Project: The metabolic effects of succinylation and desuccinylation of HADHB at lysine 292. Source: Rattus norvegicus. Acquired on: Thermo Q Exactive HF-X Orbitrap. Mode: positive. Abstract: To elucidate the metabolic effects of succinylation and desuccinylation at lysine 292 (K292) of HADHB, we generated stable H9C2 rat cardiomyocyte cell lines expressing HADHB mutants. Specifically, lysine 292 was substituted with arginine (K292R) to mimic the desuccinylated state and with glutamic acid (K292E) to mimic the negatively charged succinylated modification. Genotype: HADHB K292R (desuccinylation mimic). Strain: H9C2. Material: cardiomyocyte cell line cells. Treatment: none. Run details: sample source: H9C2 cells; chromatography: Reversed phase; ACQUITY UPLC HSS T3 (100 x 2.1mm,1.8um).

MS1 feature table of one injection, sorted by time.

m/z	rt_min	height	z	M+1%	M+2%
396.1474	5.41	1.4e6	-	-	-
243.2068	5.41	1.2e6	-	-	-
164.0667	5.41	9.5e5	-	-	-
163.0750	5.42	9.1e6	-	-	-
145.0648	5.42	4.2e6	-	-	-
135.0808	5.42	3.1e6	-	-	-
133.0647	5.42	3.1e6	-	-	-
165.1276	5.42	1.3e6	-	-	-
249.1481	5.42	1.1e6	-	-	-
230.1357	5.43	3.2e6	2	39	-
219.1012	5.43	2.8e6	-	-	-
459.2640	5.43	1.6e6	-	-	-
304.2854	5.43	9.5e5	-	-	-
102.0666	5.43	7.5e5	-	-	-
177.1269	5.45	3.9e6	-	-	-
239.1645	5.45	2.6e6	-	-	-
300.2900	5.45	2.2e6	-	-	-
268.1537	5.45	1.6e6	-	-	-
329.2315	5.45	1.4e6	-	-	-
93.0704	5.45	8.5e5	-	-	-
191.1428	5.45	8.1e5	-	-	-
217.9794	5.45	8.1e5	-	-	-
209.1531	5.46	3.2e6	-	-	-
113.0965	5.46	1.6e6	-	-	-
456.3525	5.46	1.5e6	-	-	-
359.2878	5.47	8.2e6	1	35	-
395.3085	5.47	2.3e6	-	-	-
511.2961	5.47	1.2e6	-	-	-
281.1379	5.47	1.2e6	-	-	-
227.0912	5.47	1.1e6	-	-	-
175.1118	5.47	7.9e5	-	-	-
224.0922	5.48	2.8e6	-	-	-
243.1592	5.48	1.5e6	-	-	-
207.1381	5.48	1.1e6	-	-	-
172.1697	5.48	8.6e5	-	-	-
115.0948	5.48	7.6e5	-	-	-
168.1385	5.50	7.1e6	-	-	-
592.2196	5.50	2.6e6	-	-	-
186.1363	5.50	1.1e6	-	-	-
310.2163	5.51	9.4e6	1	25	-
292.2068	5.51	4.5e6	-	-	-
265.1781	5.51	8.1e5	-	-	-
239.1267	5.51	7.7e5	-	-	-
94.0457	5.52	8.8e6	-	-	-
200.9962	5.52	5.2e6	-	-	-
479.1891	5.52	1.8e6	-	-	-
354.2396	5.52	1.6e6	-	-	-
183.0100	5.52	1.3e6	-	-	-
473.2440	5.52	1.3e6	-	-	-
217.1438	5.52	1.1e6	-	-	-
611.1828	5.52	9.9e5	-	-	-
207.0175	5.52	8.3e5	-	-	-
121.0284	5.52	7.4e5	-	-	-
132.0355	5.53	2.5e6	-	-	-
225.1855	5.53	1.6e6	-	-	-
404.3649	5.53	1.4e6	-	-	-
431.2067	5.53	1.4e6	-	-	-
207.1748	5.53	1.2e6	-	-	-
704.5246	5.53	1.1e6	-	-	-
275.4613	5.53	1.1e6	-	-	-
227.1638	5.53	8.9e5	-	-	-
153.0771	5.53	7.7e5	-	-	-
111.5228	5.55	7.9e6	-	-	-
169.1223	5.55	2.5e6	-	-	-
760.1279	5.55	2.1e6	-	-	-
185.1540	5.55	2.0e6	-	-	-
167.1435	5.55	1.9e6	-	-	-
787.4470	5.55	1.3e6	-	-	-
136.9403	5.55	1.2e6	-	-	-
217.1217	5.55	9.9e5	-	-	-
170.1540	5.55	9.0e5	-	-	-
158.9864	5.56	3.9e6	-	-	-
263.1279	5.56	3.0e6	-	-	-
338.1425	5.56	2.7e6	-	-	-
245.1166	5.56	2.0e6	-	-	-
296.2570	5.56	1.6e6	-	-	-
149.0962	5.56	9.0e5	-	-	-
338.3424	5.56	8.2e5	-	-	-
378.3224	5.57	1.5e6	-	-	-
79.8245	5.57	1.3e6	-	-	-
203.1429	5.57	1.1e6	-	-	-
171.1383	5.57	8.4e5	-	-	-
79.5732	5.58	6.2e6	-	-	-
340.2819	5.58	6.1e6	1	23	-
79.5762	5.58	4.1e6	-	-	-
112.5199	5.58	3.0e6	-	-	-
190.0497	5.58	2.7e6	-	-	-
223.0963	5.58	2.0e6	-	-	-
293.2097	5.58	1.9e6	-	-	-
167.1065	5.58	1.8e6	-	-	-
115.9646	5.58	1.1e6	-	-	-
110.0164	5.58	7.7e5	-	-	-
152.1068	5.60	8.3e6	-	-	-
256.2637	5.60	8.0e6	1	15	-
111.0396	5.60	7.8e6	-	-	-
166.1229	5.60	7.5e6	-	-	-
139.9878	5.60	6.2e6	-	-	-
89.5071	5.60	5.5e6	-	-	-
150.0911	5.60	4.3e6	-	-	-
141.9834	5.60	2.6e6	-	-	-
329.2317	5.60	2.6e6	-	-	-
429.1893	5.60	2.2e6	-	-	-
253.1800	5.60	1.4e6	-	-	-
110.0249	5.60	1.1e6	-	-	-
343.2861	5.60	1.0e6	-	-	-
297.1324	5.60	1.0e6	-	-	-
95.0689	5.60	8.0e5	-	-	-
227.1260	5.61	8.5e6	1	13	21
122.5472	5.61	8.4e6	-	-	-
334.2942	5.61	6.3e6	-	-	-
109.5217	5.61	5.3e6	-	-	-
233.1046	5.61	3.6e6	-	-	-
129.0703	5.61	2.7e6	-	-	-
179.1433	5.61	1.5e6	-	-	-
90.5829	5.61	1.3e6	-	-	-
114.0553	5.61	1.3e6	-	-	-
85.0652	5.61	8.0e5	-	-	-
181.0280	5.62	8.8e6	-	-	-
384.3092	5.62	8.1e6	1	20	-
222.1697	5.62	7.3e6	-	-	-
91.5051	5.62	2.4e6	-	-	-
968.2734	5.62	1.8e6	-	-	-
90.5796	5.62	1.8e6	-	-	-
256.1808	5.62	1.6e6	-	-	-
759.9825	5.62	1.4e6	-	-	-
536.1648	5.62	1.4e6	-	-	-
180.0447	5.62	1.1e6	-	-	-
104.0306	5.63	1.3e6	-	-	-
123.0497	5.63	1.3e6	-	-	-
90.5074	5.65	5.1e6	-	-	-
701.5547	5.65	4.6e6	-	-	-
428.3354	5.65	3.0e6	-	-	-
181.0147	5.65	2.8e6	-	-	-
217.1440	5.65	2.2e6	-	-	-
196.0171	5.65	1.7e6	-	-	-
222.0553	5.65	1.6e6	-	-	-
271.2266	5.65	1.3e6	-	-	-
85.0290	5.65	7.4e5	-	-	-
113.0170	5.66	5.4e6	-	-	-
186.9956	5.66	1.4e6	-	-	-
156.9905	5.67	8.5e6	-	-	-
199.1692	5.67	3.2e6	-	-	-
590.2016	5.67	1.8e6	-	-	-
181.1589	5.67	1.4e6	-	-	-
175.1118	5.67	1.1e6	-	-	-
151.1480	5.67	1.1e6	-	-	-
202.9696	5.67	1.0e6	-	-	-
450.3781	5.68	9.0e6	1	22	-
494.4061	5.68	3.1e6	1	31	-
205.1590	5.68	1.8e6	-	-	-
454.3361	5.68	1.2e6	-	-	-
548.2949	5.68	1.1e6	-	-	-
97.0401	5.68	9.8e5	-	-	-
102.0385	5.68	9.2e5	-	-	-
313.2009	5.68	9.1e5	-	-	-
705.5194	5.68	8.5e5	-	-	-
234.1490	5.70	1.1e6	-	-	-
96.0449	5.70	9.3e5	-	-	-
121.0284	5.70	7.9e5	-	-	-
272.2585	5.71	7.0e6	-	-	-
240.2323	5.71	4.1e6	-	-	-
322.0780	5.71	3.4e6	-	-	-
299.0619	5.71	2.9e6	-	-	-
624.3937	5.71	1.1e6	-	-	-
343.2951	5.72	7.7e6	1	21	-
255.1950	5.72	1.1e6	-	-	-
202.1806	5.72	9.4e5	-	-	-
110.1048	5.72	9.1e5	-	-	-
263.1627	5.72	7.4e5	-	-	-
293.1392	5.73	3.5e6	-	-	-
253.1440	5.73	1.3e6	-	-	-
328.1761	5.73	1.3e6	-	-	-
538.4309	5.73	1.2e6	-	-	-
113.0964	5.73	8.6e5	-	-	-
203.1433	5.73	8.5e5	-	-	-
120.0256	5.75	2.3e6	-	-	-
291.2522	5.75	1.4e6	-	-	-
233.1171	5.75	1.3e6	-	-	-
705.5294	5.75	8.5e5	-	-	-
570.2839	5.75	7.9e5	-	-	-
115.0948	5.75	7.4e5	-	-	-
526.3136	5.76	1.8e6	-	-	-
191.1063	5.76	1.7e6	-	-	-
183.5882	5.76	1.5e6	-	-	-
186.2216	5.76	1.5e6	-	-	-
317.1952	5.76	1.4e6	-	-	-
601.3360	5.76	1.4e6	-	-	-
182.5873	5.76	1.1e6	-	-	-
950.9306	5.76	1.0e6	-	-	-
343.7870	5.76	1.0e6	-	-	-
106.0656	5.76	9.7e5	-	-	-
182.0322	5.76	8.9e5	-	-	-
83.0861	5.76	8.8e5	-	-	-
173.0787	5.76	7.8e5	-	-	-
95.0862	5.77	1.0e7	1	9	-
175.1483	5.77	8.4e6	1	19	-
254.2476	5.77	2.7e6	-	-	-
81.0703	5.77	2.6e6	-	-	-
165.1641	5.77	2.4e6	-	-	-
183.1741	5.77	2.1e6	-	-	-
273.2528	5.77	1.9e6	-	-	-
198.0169	5.77	1.8e6	-	-	-
966.6097	5.77	1.7e6	-	-	-
456.3523	5.77	1.7e6	-	-	-
130.1593	5.77	1.4e6	-	-	-
163.1120	5.77	1.3e6	-	-	-
266.1513	5.77	1.2e6	-	-	-
470.2520	5.77	1.1e6	-	-	-
127.0756	5.77	9.0e5	-	-	-
163.1485	5.77	8.4e5	-	-	-
199.1325	5.78	4.8e6	-	-	-
297.1337	5.78	1.3e6	-	-	-
120.9663	5.78	1.1e6	-	-	-
279.0939	5.78	1.0e6	-	-	-
401.2657	5.78	1.0e6	-	-	-
79.9904	5.78	9.1e5	-	-	-
81.0535	5.78	9.0e5	-	-	-
174.6018	5.78	8.5e5	-	-	-
184.1695	5.78	8.4e5	-	-	-
129.0913	5.78	8.2e5	-	-	-
202.9944	5.78	7.7e5	-	-	-
244.2637	5.80	9.2e6	1	17	-
500.3782	5.80	8.7e5	-	-	-
89.0239	5.80	8.7e5	-	-	-
519.1356	5.80	8.5e5	-	-	-
132.0657	5.80	8.3e5	-	-	-
573.3001	5.80	7.7e5	-	-	-
372.1967	5.80	7.7e5	-	-	-
114.0168	5.81	1.8e6	-	-	-
438.2980	5.81	1.1e6	-	-	-
295.2273	5.81	9.8e5	-	-	-
242.2113	5.81	9.4e5	-	-	-
358.3684	5.81	7.8e5	-	-	-
239.2005	5.81	7.4e5	-	-	-
288.2529	5.82	1.9e6	-	-	-
809.5840	5.82	1.5e6	-	-	-
464.3145	5.82	1.3e6	-	-	-
111.5412	5.82	1.0e6	-	-	-
966.8356	5.82	9.5e5	-	-	-
548.3018	5.82	9.3e5	-	-	-
544.3402	5.82	9.3e5	-	-	-
295.1898	5.83	2.3e6	-	-	-
754.5354	5.83	1.2e6	-	-	-
195.1224	5.83	1.1e6	-	-	-
203.1797	5.83	1.1e6	-	-	-
454.3383	5.83	8.6e5	-	-	-
240.1959	5.83	8.0e5	-	-	-
195.1015	5.83	7.9e5	-	-	-
117.1023	5.85	3.4e6	-	-	-
177.0915	5.85	3.0e6	-	-	-
704.5246	5.85	2.7e6	-	-	-
370.2231	5.85	2.0e6	-	-	-
414.3328	5.85	1.8e6	-	-	-
347.1470	5.85	1.8e6	-	-	-
313.2361	5.85	1.6e6	-	-	-
399.7636	5.85	9.8e5	-	-	-
115.9646	5.85	8.1e5	-	-	-
132.5313	5.86	9.7e6	-	-	-
347.2992	5.86	5.5e6	-	-	-
583.3249	5.86	1.5e6	-	-	-
199.1799	5.86	1.3e6	-	-	-
94.5463	5.86	1.3e6	-	-	-
705.5193	5.86	1.1e6	-	-	-
219.1379	5.86	9.4e5	-	-	-
272.2213	5.87	5.3e6	-	-	-
168.1385	5.87	3.8e6	-	-	-
102.5359	5.87	3.5e6	-	-	-
109.0227	5.87	3.4e6	-	-	-
251.2007	5.87	3.2e6	-	-	-
400.7643	5.87	2.3e6	-	-	-
329.2314	5.87	2.0e6	-	-	-
296.1309	5.87	1.7e6	-	-	-
133.0327	5.87	1.5e6	-	-	-
121.0235	5.87	1.3e6	-	-	-
120.0810	5.87	1.1e6	-	-	-
257.1743	5.87	1.1e6	-	-	-
205.1227	5.87	9.1e5	-	-	-
269.2109	5.88	9.4e6	1	18	-
278.1750	5.88	8.5e6	1	12	-
254.2108	5.88	5.2e6	-	-	-
226.0600	5.88	4.8e6	-	-	-
252.0172	5.88	4.3e6	-	-	-
249.0585	5.88	3.7e6	-	-	-
266.0690	5.88	2.8e6	-	-	-
226.0421	5.88	2.7e6	-	-	-
241.0740	5.88	2.2e6	-	-	-
181.0411	5.88	1.5e6	-	-	-
227.0398	5.88	1.5e6	-	-	-
251.0383	5.88	1.5e6	-	-	-
324.2297	5.88	1.4e6	-	-	-
252.0341	5.88	1.3e6	-	-	-
966.7227	5.88	1.0e6	-	-	-
227.0572	5.88	1.0e6	-	-	-
96.0449	5.88	8.6e5	-	-	-
766.5357	5.88	7.9e5	-	-	-
612.1815	5.88	7.9e5	-	-	-
494.3591	5.88	7.5e5	-	-	-
207.0318	5.90	4.8e6	-	-	-
250.0552	5.90	2.0e6	-	-	-
759.5666	5.90	1.3e6	-	-	-
676.5491	5.90	1.2e6	-	-	-
112.8959	5.90	1.1e6	-	-	-
146.9803	5.90	1.1e6	-	-	-
548.2949	5.90	1.0e6	-	-	-
130.5333	5.90	9.5e5	-	-	-
313.2738	5.90	8.6e5	-	-	-
256.2640	5.91	5.2e6	-	-	-
83.0660	5.91	2.1e6	-	-	-
309.2047	5.91	1.4e6	-	-	-
270.2788	5.91	8.7e5	-	-	-
285.0883	5.92	7.1e6	-	-	-
287.0862	5.92	2.4e6	-	-	-
750.5355	5.92	1.6e6	-	-	-
572.2996	5.92	1.6e6	-	-	-
528.3089	5.92	1.3e6	-	-	-
498.2812	5.92	1.0e6	-	-	-
272.1848	5.93	8.0e6	-	-	-
219.1746	5.93	4.9e6	-	-	-
237.1846	5.93	4.3e6	-	-	-
195.1379	5.93	4.0e6	-	-	-
225.1965	5.93	3.2e6	-	-	-
806.5645	5.93	2.4e6	1	61	-
95.0444	5.93	1.7e6	-	-	-
610.1865	5.93	1.7e6	-	-	-
749.5322	5.93	1.7e6	-	-	-
83.0670	5.93	1.3e6	-	-	-
500.2761	5.93	1.1e6	-	-	-
227.1644	5.93	9.8e5	-	-	-
523.3578	5.93	8.8e5	-	-	-
97.0653	5.95	5.4e6	-	-	-
109.0653	5.95	5.1e6	-	-	-
274.2243	5.95	4.1e6	-	-	-
429.1896	5.95	4.1e6	1	41	-
522.2286	5.95	1.7e6	-	-	-
201.1634	5.95	1.4e6	-	-	-
128.1433	5.96	3.7e6	-	-	-
251.1645	5.96	2.2e6	-	-	-
161.1324	5.96	1.7e6	-	-	-
91.8464	5.97	1.0e7	-	-	-
245.1534	5.97	7.6e6	-	-	-
789.6119	5.97	7.6e6	1	76	-
435.2999	5.97	7.2e6	1	33	-
177.0914	5.97	7.2e6	-	-	-
91.7387	5.97	6.4e6	-	-	-
89.8199	5.97	6.1e6	-	-	-
94.3224	5.97	5.4e6	-	-	-
91.8502	5.97	5.1e6	-	-	-
217.1887	5.97	4.9e6	-	-	-
413.3204	5.97	4.8e6	-	-	-
233.1539	5.97	4.6e6	-	-	-
89.8233	5.97	4.3e6	-	-	-
247.1685	5.97	4.3e6	-	-	-
313.2153	5.97	4.1e6	-	-	-
145.1015	5.97	4.0e6	-	-	-
881.5483	5.97	4.0e6	-	-	-
91.9580	5.97	3.9e6	-	-	-
323.2665	5.97	3.7e6	-	-	-
94.3263	5.97	3.5e6	-	-	-
429.3415	5.97	3.4e6	-	-	-
93.6266	5.97	3.4e6	-	-	-
216.1825	5.97	3.3e6	-	-	-
246.1588	5.97	3.0e6	-	-	-
246.6500	5.97	2.9e6	-	-	-
261.1847	5.97	2.9e6	-	-	-
259.1687	5.97	2.8e6	-	-	-
473.3541	5.97	2.7e6	-	-	-
93.7384	5.97	2.7e6	-	-	-
357.2752	5.97	2.6e6	-	-	-
206.6532	5.97	2.6e6	-	-	-
206.4139	5.97	2.6e6	-	-	-
486.3736	5.97	2.6e6	-	-	-
923.6115	5.97	2.5e6	-	-	-
248.1748	5.97	2.5e6	-	-	-
879.5567	5.97	2.5e6	-	-	-
267.6654	5.97	2.3e6	-	-	-
205.1227	5.97	2.3e6	-	-	-
115.0543	5.97	2.3e6	-	-	-
231.2041	5.97	2.1e6	-	-	-
90.0711	5.97	2.1e6	-	-	-
827.7122	5.97	2.0e6	-	-	-
107.5881	5.97	1.8e6	-	-	-
274.1892	5.97	1.8e6	-	-	-
94.5737	5.97	1.7e6	-	-	-
502.3667	5.97	1.7e6	-	-	-
199.1481	5.97	1.5e6	-	-	-
131.0856	5.97	1.5e6	-	-	-
93.1408	5.97	1.3e6	-	-	-
219.1867	5.98	5.5e6	-	-	-
206.4023	5.98	3.9e6	-	-	-
225.1489	5.98	3.8e6	-	-	-
205.0864	5.98	3.6e6	-	-	-
247.1330	5.98	3.5e6	-	-	-
355.2640	5.98	3.4e6	-	-	-
273.1853	5.98	3.3e6	-	-	-
841.6518	5.98	3.2e6	-	-	-
347.1466	5.98	3.1e6	-	-	-
163.1418	5.98	3.0e6	-	-	-
258.2284	5.98	2.8e6	-	-	-
243.2044	5.98	2.6e6	-	-	-
207.1384	5.98	2.6e6	-	-	-
